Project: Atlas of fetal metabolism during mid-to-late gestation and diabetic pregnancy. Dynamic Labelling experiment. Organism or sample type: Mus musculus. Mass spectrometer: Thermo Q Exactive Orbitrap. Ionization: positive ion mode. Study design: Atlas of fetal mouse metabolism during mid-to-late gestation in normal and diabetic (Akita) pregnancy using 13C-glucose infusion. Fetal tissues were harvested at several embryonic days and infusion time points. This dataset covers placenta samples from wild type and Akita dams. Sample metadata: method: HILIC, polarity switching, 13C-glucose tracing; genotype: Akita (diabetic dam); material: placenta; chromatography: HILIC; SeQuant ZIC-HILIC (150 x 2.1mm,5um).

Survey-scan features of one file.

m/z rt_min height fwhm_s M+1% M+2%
126.0659 3.67 4.0e4 32 - -
330.0583 3.67 1.5e4 33 - -
232.1282 3.67 9.4e3 23 - -
137.0587 3.67 9.1e3 39 - -
76.0397 3.67 7.8e3 26 - -
230.1378 3.72 9.5e4 39 - -
179.0479 3.72 5.0e4 20 - -
192.1012 3.72 4.2e4 32 - -
150.1121 3.72 3.9e4 16 - -
162.0214 3.72 3.7e4 20 - -
218.1291 3.72 2.8e4 36 - -
125.0819 3.72 2.0e4 13 - -
223.0114 3.72 1.3e4 20 - -
244.9317 3.72 1.3e4 125 - -
341.1206 3.72 1.1e4 23 - -
226.0679 3.72 9.6e3 32 - -
228.0836 3.72 7.2e3 33 - -
176.0911 3.72 6.8e3 23 - -
112.1251 3.72 5.5e3 89 - -
370.2320 3.72 3.6e3 36 - -
204.0432 3.78 7.7e4 29 7 -
206.1016 3.78 2.1e4 39 - -
310.1383 3.78 1.8e4 29 - -
339.3436 3.78 1.0e4 125 - -
121.0283 3.78 1.0e4 29 - -
250.1097 3.78 9.0e3 29 - -
162.0132 3.78 6.9e3 16 - -
112.1198 3.78 6.5e3 98 - -
117.0697 3.78 5.4e3 46 - -
284.2935 3.83 8.9e4 13 - -
107.0492 3.83 7.4e4 13 - -
219.0968 3.83 6.2e4 30 - -
112.1082 3.83 4.3e4 85 - -
167.0829 3.83 4.3e4 20 - -
158.0811 3.83 3.4e4 26 - -
212.1048 3.83 2.7e4 33 - -
154.0859 3.83 2.3e4 36 - -
362.0843 3.83 2.3e4 20 - -
115.0632 3.83 2.1e4 23 - -
275.0739 3.83 2.1e4 26 - -
121.0646 3.83 1.8e4 26 - -
197.9803 3.83 1.6e4 16 - -
253.1283 3.83 1.5e4 16 - -
332.1200 3.83 1.3e4 10 - -
188.0912 3.83 1.3e4 39 - -
283.1641 3.83 1.0e4 128 - -
186.0754 3.83 9.9e3 36 - -
179.0630 3.83 9.4e3 33 - -
170.0808 3.83 8.7e3 36 - -
186.0867 3.83 8.6e3 29 - -
227.1383 3.83 8.5e3 23 - -
197.1278 3.83 8.2e3 23 - -
256.0958 3.83 7.8e3 23 - -
211.1687 3.83 6.7e3 92 - -
126.0548 3.83 6.6e3 62 - -
98.9843 3.83 6.3e3 98 - -
99.0918 3.83 6.0e3 23 - -
161.0916 3.88 8.3e4 13 - -
187.1072 3.88 7.1e4 23 - -
146.1172 3.88 4.3e4 32 - -
198.0867 3.88 3.6e4 30 - -
136.0478 3.88 3.3e4 20 - -
217.1175 3.88 3.1e4 26 - -
241.0785 3.88 2.6e4 33 - -
228.0970 3.88 2.6e4 36 - -
417.1960 3.88 1.8e4 20 - -
270.1112 3.88 1.6e4 26 - -
158.0963 3.88 1.5e4 30 - -
181.0522 3.88 1.4e4 23 - -
192.1377 3.88 1.4e4 95 - -
137.0687 3.88 1.4e4 13 - -
188.0536 3.88 1.2e4 26 - -
110.0602 3.88 9.2e3 53 - -
230.1570 3.88 8.0e3 30 - -
147.0799 3.88 7.7e3 23 - -
163.0415 3.88 7.4e3 20 - -
93.0701 3.88 7.1e3 65 - -
115.0501 3.88 7.1e3 39 - -
227.1015 3.88 6.3e3 75 - -
158.1451 3.88 5.7e3 13 - -
158.1224 3.93 6.9e4 23 - -
248.0632 3.93 5.5e4 23 - -
159.0647 3.93 4.8e4 39 - -
158.1259 3.93 4.0e4 23 - -
218.1269 3.93 3.6e4 36 - -
219.1354 3.93 1.8e4 33 - -
267.1327 3.93 1.7e4 26 - -
218.1521 3.93 1.5e4 29 - -
200.0482 3.93 1.1e4 19 - -
196.0963 3.93 1.1e4 36 - -
202.0705 3.93 1.1e4 23 - -
187.1259 3.93 9.7e3 125 - -
177.0541 3.93 7.8e3 114 - -
292.1013 3.93 7.7e3 23 - -
234.1842 3.93 5.9e3 68 - -
212.1271 3.93 5.6e3 49 - -
258.2781 3.93 5.4e3 65 - -
189.0727 3.99 8.6e4 23 - -
226.0813 3.99 7.6e4 26 - -
212.0736 3.99 2.2e4 30 - -
320.0951 3.99 2.0e4 23 - -
289.0396 3.99 2.0e4 20 - -
113.0345 3.99 1.8e4 23 - -
296.1480 3.99 1.6e4 33 - -
140.1066 3.99 1.4e4 43 - -
171.1375 3.99 1.0e4 121 - -
415.2095 3.99 8.9e3 111 - -
143.1174 3.99 7.8e3 20 - -
153.1382 3.99 6.2e3 59 - -
116.1069 3.99 6.1e3 85 - -
332.1839 3.99 6.0e3 79 - -
85.0763 3.99 4.6e3 13 - -
158.1118 4.05 9.9e4 26 - -
229.1538 4.05 6.2e4 36 - -
255.1329 4.05 5.2e4 33 18 -
246.1326 4.05 4.7e4 33 - -
159.1142 4.05 4.1e4 30 - -
112.1082 4.05 3.8e4 46 - -
191.1019 4.05 3.6e4 23 - -
246.1690 4.05 3.5e4 17 - -
234.9169 4.05 2.9e4 20 - -
150.0263 4.05 2.0e4 138 - -
158.1278 4.05 1.9e4 23 - -
274.0909 4.05 1.6e4 30 - -
173.0917 4.05 1.3e4 26 - -
315.2266 4.05 1.3e4 20 - -
391.2823 4.05 1.2e4 26 - -
288.1430 4.05 1.1e4 40 - -
195.9951 4.05 8.9e3 17 - -
335.1949 4.05 8.4e3 112 - -
175.0897 4.05 7.4e3 42 - -
141.0654 4.10 6.3e4 27 - -
148.0600 4.10 3.2e4 20 - -
298.1133 4.10 3.1e4 27 - -
155.0447 4.10 1.1e4 17 - -
246.0315 4.10 1.1e4 13 - -
290.2677 4.10 9.3e3 56 - -
143.0391 4.10 8.4e3 26 - -
314.1454 4.10 8.2e3 121 - -
295.0651 4.16 8.1e4 20 - -
200.0536 4.16 4.2e4 23 - -
227.1129 4.16 3.4e4 30 - -
106.0497 4.16 2.3e4 33 - -
110.0349 4.16 1.9e4 20 - -
192.0238 4.16 1.9e4 17 - -
181.0090 4.16 1.6e4 17 - -
215.0937 4.16 1.4e4 20 - -
327.0064 4.16 1.1e4 46 - -
366.2089 4.16 1.1e4 69 - -
112.1185 4.16 9.5e3 112 - -
203.1019 4.16 7.6e3 36 - -
326.1445 4.16 7.4e3 13 - -
144.0653 4.21 8.0e4 23 - -
136.0753 4.21 7.1e4 20 - -
178.1222 4.21 5.4e4 118 15 -
171.0759 4.21 4.3e4 20 - -
268.1393 4.21 4.2e4 14 - -
189.0865 4.21 3.8e4 23 - -
94.0654 4.21 3.2e4 17 - -
160.0244 4.21 3.0e4 20 - -
172.0597 4.21 2.6e4 23 - -
320.2055 4.21 1.5e4 33 - -
99.0442 4.21 1.5e4 20 - -
221.0913 4.21 1.2e4 43 - -
376.2577 4.21 1.1e4 40 - -
231.0733 4.27 6.7e4 17 - -
146.0594 4.27 5.7e4 17 - -
213.1225 4.27 3.9e4 33 - -
302.3040 4.27 3.5e4 17 - -
132.1068 4.27 3.3e4 13 - -
216.0576 4.27 3.0e4 17 - -
166.0468 4.27 3.0e4 14 - -
163.0729 4.27 2.9e4 20 - -
84.0803 4.27 2.8e4 13 - -
113.1090 4.27 2.2e4 27 - -
120.0442 4.27 2.2e4 14 - -
129.0656 4.27 1.8e4 27 - -
253.0548 4.27 1.7e4 14 - -
353.1359 4.27 1.6e4 17 - -
211.0681 4.27 1.4e4 27 - -
300.2884 4.33 7.3e4 20 - -
144.0927 4.33 5.3e4 20 - -
144.1197 4.33 3.9e4 13 - -
152.0468 4.33 2.0e4 49 - -
133.0986 4.33 2.0e4 13 - -
405.1978 4.38 5.0e4 43 - -
174.1121 4.38 3.4e4 13 - -
144.1091 4.43 8.8e4 20 - -
250.0788 4.43 6.0e4 13 - -
157.0605 4.43 4.6e4 16 - -
347.2159 4.48 9.5e4 13 - -
102.0551 4.48 5.9e4 33 - -
180.1014 4.48 4.2e4 33 - -
204.1535 4.54 7.8e4 22 - -
85.0249 4.54 4.4e4 19 - -
100.1111 4.59 8.0e4 19 - -
407.2367 4.59 7.3e4 16 - -
469.3206 4.75 7.9e4 12 - -
88.0760 5.05 8.1e4 10 - -
178.0858 5.10 4.4e4 20 - -
